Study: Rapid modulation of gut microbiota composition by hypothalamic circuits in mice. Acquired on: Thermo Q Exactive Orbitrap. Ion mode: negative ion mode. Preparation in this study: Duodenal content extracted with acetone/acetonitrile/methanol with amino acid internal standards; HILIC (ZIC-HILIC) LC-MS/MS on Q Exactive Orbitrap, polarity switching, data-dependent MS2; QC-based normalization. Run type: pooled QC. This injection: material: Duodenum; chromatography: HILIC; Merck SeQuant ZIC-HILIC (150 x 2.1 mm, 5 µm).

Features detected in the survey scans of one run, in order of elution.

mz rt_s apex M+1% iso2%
552.299 156 1.2e5 - -
579.391 156 1.2e5 - -
72.993 156 1.2e5 - -
136.992 156 1.2e5 - -
255.087 156 1.1e5 - -
661.360 156 1.1e5 - -
84.944 156 1.1e5 - -
177.024 156 1.1e5 - -
116.908 156 1.0e5 - -
508.274 156 1.0e5 - -
332.117 156 1.0e5 - -
509.239 156 9.8e4 - -
316.152 156 9.6e4 - -
114.021 156 9.2e4 - -
259.022 156 9.1e4 - -
102.021 156 8.9e4 - -
69.009 156 8.7e4 - -
410.168 156 8.7e4 - -
530.287 156 8.5e4 - -
174.024 156 8.3e4 - -
409.060 156 7.9e4 - -
189.078 156 7.7e4 - -
113.026 156 6.3e4 - -
128.930 156 6.1e4 - -
140.982 156 6.0e4 - -
346.133 156 5.7e4 - -
165.020 156 5.5e4 - -
137.976 156 5.2e4 - -
223.050 160 7.6e5 - -
246.992 160 6.4e5 - -
250.068 160 4.9e5 - -
193.051 160 4.9e5 - -
352.122 160 4.2e5 20 -
206.997 160 3.9e5 - -
390.159 160 3.4e5 - -
513.252 160 2.9e5 - -
499.273 160 2.6e5 - -
647.345 160 2.6e5 31 -
217.036 160 2.2e5 - -
362.164 160 1.8e5 - -
